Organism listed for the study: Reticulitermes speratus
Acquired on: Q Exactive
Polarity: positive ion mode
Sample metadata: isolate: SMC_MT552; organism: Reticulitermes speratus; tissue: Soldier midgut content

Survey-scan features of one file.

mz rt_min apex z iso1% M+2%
302.2332 2.61 1.4e5 - - -
304.2482 2.64 2.4e7 1 18 -
287.2216 2.64 6.7e6 1 18 2
536.1657 2.64 4.4e5 1 47 34
320.2430 2.68 3.7e5 1 20 -
304.2300 2.68 1.7e5 1 16 -
253.1798 2.68 1.5e5 1 17 -
234.1336 2.68 1.5e5 - - -
309.2034 2.76 1.8e5 - - -
393.2859 2.79 6.4e6 1 21 3
376.2592 2.79 2.1e6 1 20 3
306.2539 2.79 4.5e5 1 11 -
304.2136 2.79 3.2e5 - - -
436.3169 2.79 3.1e5 1 23 -
611.1851 2.79 1.7e5 - - -
224.1282 2.79 1.7e5 - - -
328.9150 3.49 1.6e5 - - -
249.2213 5.04 1.4e5 1 20 -
279.1590 7.26 1.2e6 1 19 2
279.1590 7.56 1.0e6 1 14 -
328.9151 8.85 1.4e5 - - -
308.2793 8.94 3.2e5 1 13 -
291.2529 8.94 2.4e5 1 18 -
247.2268 8.98 8.5e5 1 18 -
264.2533 8.98 5.4e5 1 14 -
360.9904 9.16 2.3e5 1 9 -
328.9153 9.16 1.6e5 1 15 -
289.9900 9.16 1.5e5 1 13 -
403.2326 10.01 2.4e5 1 18 -
424.3421 10.04 2.4e5 1 28 -
280.2634 10.27 2.0e5 1 26 -
298.2740 10.27 1.9e5 1 21 -
520.3403 10.74 2.4e5 1 32 -
372.3472 10.90 2.7e5 1 24 -
478.2930 11.17 1.8e5 1 26 -
440.2773 11.35 2.9e5 1 22 -
237.0913 11.49 1.7e5 - - -
520.3404 11.62 1.6e5 1 31 -
530.2881 11.98 4.5e5 1 32 -
348.2295 12.04 4.0e5 - - -
